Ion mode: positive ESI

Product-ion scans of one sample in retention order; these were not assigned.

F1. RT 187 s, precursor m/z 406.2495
    80.0545|15
    87.0425|13
    89.0591|83
    90.0633|11
    99.0810|4
    102.0668|40
    111.0735|5
    124.0803|31
    133.0855|100
    146.0938|18
    147.0682|5
    155.0995|54
    167.0718|6
    173.0555|4
    177.1120|92
    178.1176|7
    181.0522|7
    191.0901|5
    199.1257|18
    221.1368|19
    265.1753|7
    406.2509|6

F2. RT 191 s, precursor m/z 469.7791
    89.0601|88
    131.0690|11
    133.0852|100
    144.0779|29
    166.0906|33
    175.0956|13
    177.1111|53
    188.1049|30
    199.1265|16
    210.1176|39
    221.1395|31
    232.1286|21
    254.1437|22
    265.1668|12
    276.1541|13
    450.2742|34
    450.7807|12
    458.7855|30
    461.2670|40
    461.7673|26
    462.2612|11
    467.2598|28

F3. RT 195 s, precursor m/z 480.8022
    80.0526|9
    87.0425|11
    89.0594|92
    124.0822|6
    131.0684|7
    133.0854|100
    134.0897|6
    144.0734|10
    155.0998|15
    166.0921|17
    175.0978|8
    177.1129|70
    188.1022|17
    199.1245|24
    210.1148|11
    221.1377|55
    232.1314|12
    243.1529|20
    265.1650|12
    472.2862|11
    472.7784|6
    479.2406|11

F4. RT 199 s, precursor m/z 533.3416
    89.0588|68
    133.0862|100
    144.0755|22
    166.0909|25
    177.1131|65
    188.1038|43
    210.1167|21
    221.1400|24
    232.1295|26
    243.1501|22
    254.1432|23
    265.1641|10
    276.1543|15
    298.1638|11
    516.3207|19
    516.8171|17
    524.8277|54
    525.3340|30
    525.8362|11
    527.3046|87
    527.8100|20
    533.3408|16

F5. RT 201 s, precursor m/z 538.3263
    89.0594|91
    102.0671|11
    124.0803|18
    133.0854|100
    146.0935|11
    155.1002|37
    166.0899|13
    177.1127|95
    181.0521|9
    188.1046|10
    199.1254|39
    210.1194|10
    221.1380|35
    232.1283|9
    243.1512|15
    265.1661|7
    527.3008|19
    527.8083|23
    535.2825|21
    535.8160|19
    536.2913|10
    536.3170|11

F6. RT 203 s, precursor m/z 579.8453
    89.0589|63
    102.0674|16
    133.0856|100
    144.0786|17
    166.0910|22
    177.1133|60
    188.1039|27
    210.1175|19
    221.1379|29
    232.1297|19
    243.1510|10
    254.1463|21
    276.1568|23
    560.3411|10
    568.8558|40
    569.3566|28
    571.3315|63
    571.8334|52
    572.3397|20
    577.3701|22
    577.8711|23
    579.8425|86

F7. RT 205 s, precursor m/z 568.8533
    87.0432|15
    89.0589|61
    133.0855|100
    144.0795|12
    166.0915|11
    177.1128|81
    184.0732|77
    188.1052|21
    199.1247|20
    208.1413|10
    210.1149|21
    221.1398|27
    232.1332|16
    243.1528|16
    252.1682|10
    254.1414|11
    265.1656|25
    295.6928|11
    560.3426|17
    566.2983|9
    567.3098|30
    568.8539|21

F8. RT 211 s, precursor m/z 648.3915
    87.0426|8
    89.0598|60
    133.0850|100
    146.0950|7
    155.0993|26
    175.0993|10
    177.1119|80
    188.1032|14
    199.1261|27
    221.1390|47
    232.1284|9
    243.1515|24
    254.1420|9
    265.1647|14
    287.1771|8
    637.3719|25
    637.8726|21
    638.3687|9
    645.3497|13
    645.8821|71
    646.3856|54
    646.8870|19

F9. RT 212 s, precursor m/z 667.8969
    89.0595|31
    133.0852|42
    166.0921|6
    177.1120|30
    188.1045|10
    199.1252|6
    210.1174|16
    221.1399|18
    232.1320|10
    243.1507|5
    254.1446|13
    265.1620|7
    648.3951|6
    656.9048|36
    657.4089|33
    657.9131|10
    659.3904|26
    659.8897|17
    660.3917|13
    665.4179|46
    665.9207|45
    667.8986|100

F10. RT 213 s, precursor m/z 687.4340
    89.0592|98
    133.0852|84
    134.0896|14
    144.0778|14
    166.0888|16
    175.0989|11
    177.1111|53
    188.1084|15
    210.1173|12
    221.1394|29
    232.1340|12
    254.1425|23
    265.1639|11
    309.1931|11
    678.9223|40
    679.4205|30
    679.9284|16
    680.4225|11
    681.3970|49
    681.8991|28
    682.3994|16
    687.4343|100

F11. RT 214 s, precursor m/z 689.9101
    89.0600|46
    124.0789|5
    133.0852|63
    144.0777|7
    177.1124|39
    221.1389|11
    232.1335|9
    243.1529|12
    254.1449|7
    265.1641|5
    276.1527|7
    298.1701|6
    353.2138|6
    678.9202|33
    679.4236|27
    679.9218|11
    681.3958|25
    681.8994|17
    682.4003|10
    687.4305|69
    687.9343|49
    689.9109|100

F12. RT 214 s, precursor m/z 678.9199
    80.0540|9
    89.0596|100
    90.0625|10
    131.0663|10
    133.0852|89
    144.0770|18
    166.0895|16
    177.1138|43
    181.0492|16
    188.1025|17
    199.1300|9
    221.1397|27
    232.1302|19
    243.1535|12
    245.1406|9
    254.1436|15
    265.1638|10
    351.2172|17
    670.4248|10
    676.4152|13
    677.3667|16
    678.9135|29

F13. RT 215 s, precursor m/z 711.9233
    87.0449|8
    89.0601|29
    124.0793|5
    133.0855|46
    144.0778|8
    146.0946|8
    175.0974|5
    177.1135|25
    221.1354|9
    309.1928|6
    351.2116|4
    679.4128|5
    700.9334|31
    701.4362|33
    701.9329|16
    702.4328|4
    703.4108|21
    703.9120|20
    704.4054|6
    709.4441|67
    709.9498|55
    711.9244|100

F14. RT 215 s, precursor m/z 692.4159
    87.0449|7
    89.0596|70
    102.0679|8
    133.0855|100
    134.0882|9
    155.0997|16
    177.1124|66
    199.1268|25
    221.1373|44
    232.1279|9
    243.1530|25
    265.1640|28
    276.1526|9
    298.1728|9
    309.1915|8
    351.2105|11
    681.3915|15
    681.8962|16
    689.3767|18
    689.9085|92
    690.4121|58
    690.9117|28

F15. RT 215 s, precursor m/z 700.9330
    87.0461|11
    89.0586|67
    131.0679|11
    133.0857|100
    134.0900|11
    166.0906|11
    177.1118|72
    181.0482|32
    188.1012|20
    199.1261|22
    210.1181|11
    221.1390|29
    232.1302|25
    243.1507|22
    254.1436|27
    265.1634|14
    276.1551|15
    298.1708|11
    317.7047|18
    692.4280|10
    699.3779|12
    700.9305|45

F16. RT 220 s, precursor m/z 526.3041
    87.0429|12
    89.0598|100
    102.0698|12
    124.0807|11
    133.0870|100
    134.0893|11
    144.0770|32
    155.0986|18
    166.0911|36
    177.1128|59
    178.1171|11
    188.1025|46
    190.1203|12
    199.1250|31
    210.1177|28
    221.1391|27
    232.1300|25
    243.1509|23
    254.1428|20
    265.1651|15
    276.1558|14
    287.1689|11

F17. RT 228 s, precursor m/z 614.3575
    89.0593|95
    124.0810|27
    133.0866|100
    144.0752|33
    155.0999|36
    166.0923|41
    177.1120|87
    184.0774|28
    188.1042|27
    191.7688|18
    210.1152|24
    219.1139|19
    221.1382|50
    243.1535|40
    254.1444|25
    298.1709|21
    599.6702|17
    606.6742|17
    608.6782|16
    611.3455|33
    612.3706|30
    614.3516|52

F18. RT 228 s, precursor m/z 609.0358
    89.0589|77
    102.0674|18
    124.0796|24
    133.0851|100
    144.0742|12
    146.0942|16
    155.1000|48
    166.0912|28
    168.1062|20
    177.1130|64
    178.1147|9
    188.1034|20
    190.1198|8
    199.1258|47
    219.1141|11
    221.1377|31
    232.1297|11
    243.1505|30
    265.1666|18
    287.1729|10
    309.1873|11
    607.3253|29

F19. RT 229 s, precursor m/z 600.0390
    87.0449|19
    89.0603|78
    90.0643|13
    133.0869|100
    146.0946|21
    155.1009|23
    166.0894|17
    167.0685|13
    177.1142|62
    181.0500|17
    184.0645|17
    188.1024|20
    191.0682|24
    221.1372|24
    243.1508|25
    254.1409|15
    263.1386|13
    265.1553|18
    267.1530|14
    417.1514|29
    597.3578|14
    598.3626|13

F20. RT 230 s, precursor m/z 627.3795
    80.0542|24
    87.0462|18
    89.0589|54
    102.0661|11
    117.0926|25
    124.0814|59
    127.0402|13
    133.0867|67
    166.0956|16
    177.1112|48
    199.1239|18
    209.0804|19
    221.1423|17
    223.1268|12
    232.1313|17
    243.1545|18
    395.9753|13
    623.6877|12
    624.0378|100
    625.0403|13
    625.3323|34
    625.8539|19

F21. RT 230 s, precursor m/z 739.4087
    133.0845|6
    137.0609|5
    177.0967|4
    184.0742|10
    215.1219|8
    219.1118|5
    259.1594|4
    291.1974|5
    325.1002|4
    349.1938|7
    367.2088|6
    391.1788|4
    420.1828|6
    454.2874|4
    551.3135|6
    657.7981|4
    679.4239|4
    736.4813|8
    737.3597|4
    737.4058|8
    737.4612|6
    739.4111|100

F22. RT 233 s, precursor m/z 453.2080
    89.0574|4
    127.1096|4
    133.0909|6
    137.0825|5
    149.0974|5
    165.0903|5
    209.0787|5
    211.0970|4
    245.0689|5
    245.1284|4
    267.1320|8
    333.2052|4
    335.1815|31
    336.1904|7
    393.2292|10
    394.2252|8
    433.2627|9
    434.2623|9
    435.2553|4
    450.2535|8
    451.2642|100
    453.2115|92

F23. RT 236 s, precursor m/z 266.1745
    98.0998|13
    109.0629|13
    109.1010|12
    127.0765|13
    137.0968|14
    138.0580|21
    147.0806|13
    158.0593|12
    159.1179|14
    167.1016|12
    191.0681|10
    192.0880|12
    195.1235|11
    203.1040|11
    229.1226|12
    231.0840|14
    231.1353|18
    239.0717|11
    248.1533|22
    257.0429|12
    258.1457|16
    266.1732|100

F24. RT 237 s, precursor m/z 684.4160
    121.0644|17
    133.0849|17
    221.1467|15
    227.0605|12
    247.0884|16
    261.1819|11
    276.1463|11
    297.1908|13
    343.1524|12
    381.1508|15
    441.2149|17
    443.1905|13
    479.2643|15
    482.2499|15
    497.2900|12
    512.2155|11
    667.3952|32
    668.3682|15
    681.4006|82
    682.3309|13
    682.4219|58
    684.4151|100

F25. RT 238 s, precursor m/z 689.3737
    110.0413|7
    121.0644|7
    125.0943|7
    133.0841|8
    139.1119|7
    167.0720|8
    175.0920|6
    223.0766|6
    250.1320|6
    270.1736|6
    283.1540|6
    309.2102|6
    349.1898|6
    361.1630|10
    391.2213|7
    407.2078|8
    595.3383|6
    686.3927|7
    686.4324|8
    687.3437|8
    687.4226|6
    689.3710|100

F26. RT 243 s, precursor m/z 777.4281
    151.1077|7
    183.0943|6
    184.0734|6
    247.1031|7
    254.1774|8
    303.1018|7
    387.1370|7
    391.2103|6
    407.1469|8
    433.2564|6
    439.2618|8
    443.1907|8
    444.1987|9
    451.2431|12
    452.2294|6
    480.2255|6
    773.4582|8
    774.4784|14
    775.3899|7
    775.4338|9
    775.4919|7
    777.4221|100

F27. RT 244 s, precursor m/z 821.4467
    167.0683|5
    207.0661|9
    369.1243|8
    371.1475|7
    387.1439|6
    421.1866|7
    433.2268|7
    435.2739|17
    471.2064|6
    493.2506|6
    509.2408|5
    530.2756|5
    541.2408|5
    564.1926|6
    595.2087|6
    617.2641|5
    641.2153|7
    817.4974|18
    818.4920|10
    819.4028|7
    819.5137|6
    821.4496|100

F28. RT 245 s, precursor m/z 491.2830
    107.0839|12
    121.1033|12
    123.0798|14
    133.0963|19
    135.1174|21
    151.0730|12
    189.1110|15
    209.1165|31
    215.1445|12
    221.1535|14
    227.1291|16
    245.1379|44
    265.1443|20
    283.1534|39
    301.1665|27
    335.1814|22
    435.2414|12
    453.2399|13
    453.2708|16
    471.2507|39
    489.2495|80
    489.2845|100

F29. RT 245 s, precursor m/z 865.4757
    89.0600|8
    184.0778|10
    191.1142|7
    195.0842|7
    269.0787|8
    311.0322|8
    367.2511|8
    385.1340|13
    407.2039|9
    449.2533|9
    465.3158|7
    481.2869|9
    499.2112|11
    511.2493|9
    519.3286|9
    535.3254|7
    537.1733|9
    537.2639|10
    641.2239|17
    651.2717|9
    862.5497|8
    865.4806|100

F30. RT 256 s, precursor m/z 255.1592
    89.0616|9
    95.0908|9
    113.0592|11
    123.0872|8
    139.0768|12
    149.0993|8
    149.1298|16
    151.1516|16
    159.1199|8
    165.0615|9
    174.0686|8
    181.1395|10
    185.1200|10
    191.1448|13
    191.1908|12
    193.0691|9
    193.1203|9
    195.1393|100
    196.1457|14
    209.1273|12
    233.0872|10
    255.1606|60

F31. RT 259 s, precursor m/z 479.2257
    89.0578|24
    104.0688|12
    107.0843|17
    139.1138|17
    149.0968|12
    161.1458|14
    165.0893|16
    183.1027|12
    211.0476|12
    227.1370|15
    245.0886|13
    249.1119|12
    291.1107|23
    324.1642|12
    335.1874|14
    355.9526|12
    360.2608|13
    465.2954|14
    476.2639|22
    477.2407|14
    477.2897|100
    479.2224|98

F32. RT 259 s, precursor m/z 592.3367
    111.0635|35
    133.0862|38
    167.0723|34
    171.1056|45
    179.0675|37
    209.1548|42
    211.1147|35
    289.1281|47
    351.2183|42
    352.2204|38
    354.1202|35
    477.2763|44
    533.3204|47
    537.3021|36
    553.3348|34
    555.3084|34
    558.3331|38
    575.3142|38
    589.2501|37
    589.3237|100
    590.2899|73
    590.3497|62

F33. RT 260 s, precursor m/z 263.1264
    83.0839|4
    109.0751|4
    124.0854|5
    135.1163|4
    140.9911|5
    148.1175|3
    154.0830|5
    156.1125|4
    160.0779|4
    167.0405|3
    176.1196|4
    188.1352|4
    193.0919|6
    212.0703|3
    220.1230|6
    227.1530|3
    232.1246|6
    233.1128|8
    245.1170|3
    247.1330|7
    254.1068|4
    263.1252|100

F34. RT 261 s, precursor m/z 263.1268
    81.0694|6
    83.0849|6
    97.0981|6
    107.0870|6
    119.0879|6
    133.0690|7
    145.0979|5
    156.1464|7
    174.9641|6
    177.1648|8
    187.0356|8
    196.0852|7
    203.0666|9
    203.1084|8
    203.1795|5
    209.0424|6
    228.0842|6
    242.1143|6
    243.1082|5
    246.1510|6
    253.1175|6
    263.1255|100

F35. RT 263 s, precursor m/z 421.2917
    83.0867|5
    109.1032|10
    137.1002|5
    139.1131|6
    167.0320|5
    181.0470|6
    247.1308|5
    257.1927|6
    261.1484|13
    292.7194|6
    347.1814|7
    369.2477|5
    387.1212|5
    401.1766|6
    401.2109|6
    403.2481|5
    405.2672|12
    406.2921|5
    410.1969|5
    419.2469|47
    419.2747|62
    421.2914|100

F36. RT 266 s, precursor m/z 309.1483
    97.1038|8
    99.0453|9
    125.0967|7
    133.0656|8
    144.0541|9
    147.0428|12
    161.0555|9
    162.0662|16
    175.0753|11
    177.0301|8
    179.0658|9
    187.1106|7
    193.1210|10
    235.0770|9
    236.0804|10
    250.1522|7
    267.0947|7
    289.1656|11
    290.1760|8
    291.1971|15
    307.1876|18
    309.1503|100

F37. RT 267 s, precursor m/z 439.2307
    131.0910|4
    135.1152|5
    139.0760|4
    139.1105|5
    163.0659|6
    173.0959|5
    195.0988|5
    239.1657|4
    245.1338|4
    246.1551|7
    294.1147|14
    296.1123|4
    312.1227|5
    401.2691|5
    403.2991|4
    405.2686|7
    423.1206|9
    436.2771|17
    437.1965|3
    437.2502|15
    437.2746|23
    439.2307|100

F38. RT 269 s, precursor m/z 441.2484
    89.0615|13
    127.1112|8
    133.0677|10
    133.0830|9
    139.1130|25
    147.1189|11
    159.1033|8
    165.1300|11
    193.1681|7
    227.1041|7
    233.1404|10
    285.0151|8
    294.1140|30
    312.1286|26
    376.1806|7
    398.1281|7
    423.1240|21
    423.2494|8
    423.2798|7
    439.1130|7
    439.2343|100
    441.2497|27

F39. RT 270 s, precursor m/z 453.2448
    87.0465|11
    121.0991|8
    123.1208|8
    130.0163|8
    131.0900|12
    135.0802|11
    151.0771|13
    151.1105|11
    157.0956|11
    167.0418|8
    167.1143|10
    183.0957|9
    207.1364|12
    209.1166|15
    223.1012|8
    223.1233|10
    287.2043|8
    391.2494|9
    433.2641|14
    435.2673|9
    438.2562|10
    451.2666|100

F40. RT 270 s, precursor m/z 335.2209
    85.0641|4
    99.0796|4
    121.1054|2
    129.0684|2
    138.0929|2
    151.1098|2
    154.0757|3
    165.0900|4
    199.1160|3
    201.0798|2
    219.0975|5
    223.2024|3
    232.0805|3
    239.0289|2
    263.1404|4
    275.1248|4
    279.1497|3
    300.1978|2
    314.1762|3
    333.1733|6
    333.2079|7
    335.2188|100

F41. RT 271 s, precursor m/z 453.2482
    103.0774|5
    107.0502|5
    121.1002|5
    145.1026|9
    146.1056|5
    169.1240|5
    175.1503|6
    179.1046|6
    193.1220|5
    201.1304|4
    227.1304|14
    249.1479|5
    267.1609|5
    305.1696|5
    351.0544|5
    396.1878|5
    401.2566|5
    436.3368|6
    450.2558|5
    451.1800|6
    451.2669|28
    453.2481|100

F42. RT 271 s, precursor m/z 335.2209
    85.0582|4
    107.0823|4
    168.1019|4
    187.1103|5
    195.1030|5
    200.1621|4
    211.0997|4
    238.0813|3
    238.1414|4
    244.1472|4
    249.1499|5
    255.1517|5
    262.1836|5
    263.1660|5
    265.1958|4
    287.1547|6
    300.1756|4
    317.2078|6
    319.1554|6
    333.1633|4
    333.2020|15
    335.2182|100

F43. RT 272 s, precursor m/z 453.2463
    97.0987|10
    109.1000|9
    111.1182|9
    130.0153|10
    143.0863|8
    161.0941|8
    163.1087|10
    209.1541|7
    211.0922|10
    228.1289|15
    250.1438|7
    265.1547|8
    285.0246|12
    291.1512|9
    300.1259|9
    415.2487|8
    433.2676|8
    435.2750|12
    437.3130|7
    451.1929|14
    451.2688|60
    453.2468|100

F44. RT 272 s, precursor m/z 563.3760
    81.0680|3
    173.1343|4
    193.1208|3
    213.1151|4
    223.1340|4
    234.0818|3
    245.1422|5
    345.1974|3
    369.1898|4
    383.2112|4
    387.2069|4
    401.2137|3
    403.2421|3
    445.2510|3
    503.3105|4
    525.2672|4
    543.2784|5
    547.2811|3
    560.2831|3
    560.3270|8
    561.3334|47
    563.3722|100

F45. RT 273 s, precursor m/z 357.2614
    97.0668|7
    99.0830|6
    109.1000|9
    127.1134|7
    133.0986|15
    141.0572|7
    159.1190|7
    173.1396|8
    193.1258|6
    201.0860|6
    222.1194|7
    226.1437|6
    251.1428|8
    284.1115|8
    321.2415|7
    324.2137|6
    330.1729|10
    334.1489|7
    355.1856|15
    355.2121|17
    355.2715|13
    357.2617|100

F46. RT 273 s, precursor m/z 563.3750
    107.0849|3
    135.0817|4
    157.0982|4
    175.1000|5
    183.1322|5
    199.1132|6
    200.0972|3
    213.1129|8
    219.1088|4
    227.1288|11
    369.1790|3
    371.1469|4
    387.2012|7
    401.2185|3
    447.2710|4
    503.3124|5
    525.2838|6
    529.3565|3
    543.3832|6
    560.2949|8
    561.3275|50
    563.3687|100

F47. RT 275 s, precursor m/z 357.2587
    107.0858|6
    109.1005|7
    123.0801|4
    129.0663|5
    139.0740|6
    143.0838|4
    147.0799|8
    173.0473|5
    173.0901|4
    181.0448|7
    187.1014|5
    193.1208|5
    195.1473|5
    208.0828|5
    211.0747|5
    211.1220|6
    257.0775|6
    281.2198|5
    320.2348|5
    323.2245|5
    355.2339|6
    357.2617|100

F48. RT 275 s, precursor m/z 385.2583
    85.0397|5
    113.0614|7
    141.0124|6
    145.0998|5
    153.0901|6
    166.0882|5
    195.1083|5
    198.1085|6
    207.1391|10
    243.1736|6
    247.1307|5
    247.2181|7
    266.1835|6
    273.1005|10
    297.1762|6
    297.2015|6
    325.1908|5
    331.1870|6
    340.1961|5
    383.1989|8
    383.2298|8
    385.2556|100

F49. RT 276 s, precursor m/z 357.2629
    81.0699|4
    97.0634|3
    135.0798|5
    141.0683|3
    143.1050|4
    151.0796|4
    159.0768|5
    159.1343|4
    163.1024|5
    167.0767|3
    167.1082|9
    179.0277|5
    185.0847|4
    215.1792|5
    251.1387|4
    313.1903|5
    341.2256|4
    342.2622|4
    355.1923|10
    355.2426|7
    355.2784|4
    357.2594|100

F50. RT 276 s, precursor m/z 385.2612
    99.0758|10
    131.0859|7
    146.0583|6
    147.1191|11
    177.1303|6
    179.1079|8
    205.1630|7
    221.1288|7
    225.1150|6
    227.0669|6
    259.1688|6
    349.2419|8
    350.2354|10
    365.2354|7
    366.2681|6
    367.2120|9
    367.2346|8
    367.2856|6
    368.2443|6
    382.8496|7
    383.2375|7
    385.2566|100

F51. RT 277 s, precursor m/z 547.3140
    97.1033|11
    99.0416|11
    107.0874|14
    131.0840|12
    189.1130|14
    213.1100|18
    217.1410|13
    223.0894|16
    227.1268|36
    341.1979|17
    354.1978|12
    359.2146|18
    387.2029|21
    388.2516|11
    405.2258|12
    511.2840|16
    511.3184|12
    512.2877|15
    529.2999|19
    544.3203|23
    545.2745|40
    545.3407|100

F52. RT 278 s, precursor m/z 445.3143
    83.0871|2
    93.0686|2
    165.0556|2
    169.0996|2
    173.0631|2
    175.0802|2
    185.1180|2
    199.1451|2
    208.2457|2
    223.1053|2
    231.1349|2
    233.0531|2
    295.2305|3
    349.1964|2
    409.2580|3
    417.2249|2
    425.2536|7
    427.1550|2
    427.2814|3
    443.2620|16
    443.3023|5
    445.3141|100

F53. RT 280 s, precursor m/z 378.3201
    81.0685|4
    109.0988|3
    132.0987|5
    133.0853|5
    152.0650|4
    177.1134|4
    195.0879|4
    195.1309|4
    210.1325|3
    221.0815|4
    228.2197|3
    242.2467|6
    261.1511|5
    286.2762|12
    296.2291|4
    348.7406|4
    360.1594|3
    360.2257|4
    361.1945|7
    361.2941|5
    376.2208|5
    378.3221|100

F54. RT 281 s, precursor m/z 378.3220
    125.0958|5
    132.1068|4
    133.0840|10
    135.0811|5
    149.0934|6
    171.1344|4
    195.1228|4
    211.1334|6
    227.1105|5
    242.2461|25
    286.2748|12
    287.2763|6
    301.2365|4
    327.6566|4
    330.3038|7
    349.2057|4
    361.2902|6
    362.2823|5
    367.1820|6
    376.2150|9
    376.2961|4
    378.3234|100

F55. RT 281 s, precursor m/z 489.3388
    81.0672|3
    109.0994|3
    123.0829|5
    123.1208|3
    133.0870|3
    143.1104|4
    149.1299|4
    165.0892|3
    177.1276|3
    207.1399|4
    227.1334|3
    239.1413|4
    321.1727|4
    378.2088|3
    429.2790|6
    433.2640|3
    451.2943|5
    455.2777|3
    469.3093|3
    471.2741|6
    487.2878|70
    489.3389|100

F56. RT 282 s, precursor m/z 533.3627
    125.0955|4
    157.0920|7
    184.0710|7
    215.1296|4
    235.0652|3
    259.1716|12
    355.2116|4
    370.2323|5
    373.2184|9
    387.2356|3
    393.2163|4
    417.2291|3
    477.3240|4
    478.3327|3
    513.3455|3
    515.3282|13
    517.3421|3
    518.3239|5
    530.3391|3
    530.3604|3
    531.3134|58
    533.3659|100

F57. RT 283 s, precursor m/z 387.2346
    109.0673|2
    125.1046|2
    131.0786|3
    148.0688|2
    187.1551|2
    199.1084|2
    211.0967|2
    215.1381|2
    241.2062|2
    256.2654|2
    259.1693|3
    277.2106|3
    280.1673|2
    323.2685|2
    356.1831|2
    367.2525|3
    368.2041|2
    368.2534|2
    369.2721|2
    385.1647|2
    385.2559|14
    387.2361|100

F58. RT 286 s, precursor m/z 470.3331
    89.0567|5
    107.0860|3
    121.1019|3
    133.0863|3
    135.1185|3
    145.0999|4
    171.1390|100
    172.1404|14
    221.1420|4
    415.2671|3
    433.3203|3
    449.3427|4
    453.3064|30
    454.3117|8
    455.3087|4
    467.3774|10
    468.2610|3
    468.3871|4
    470.3313|19

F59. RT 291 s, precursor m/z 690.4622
    89.0587|7
    95.0872|8
    133.0852|22
    171.1384|100
    172.1413|12
    184.0722|15
    203.0820|7
    212.1051|7
    227.1470|11
    251.1311|8
    329.2116|8
    357.2002|11
    379.2454|7
    673.4391|14
    686.5146|13
    687.3741|17
    687.4550|7
    687.5066|28
    688.4066|11
    688.4808|9
    688.5162|14
    690.4597|75

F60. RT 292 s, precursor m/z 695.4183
    147.0798|2
    172.1039|2
    173.1408|2
    300.2185|2
    323.1740|2
    323.2233|2
    324.2668|2
    331.1076|2
    331.1583|2
    333.1564|3
    364.1874|2
    371.1613|2
    376.1808|2
    386.2000|2
    422.2489|2
    423.1715|2
    437.2032|2
    692.4312|4
    692.4713|3
    693.3271|2
    693.4352|17
    695.4163|100
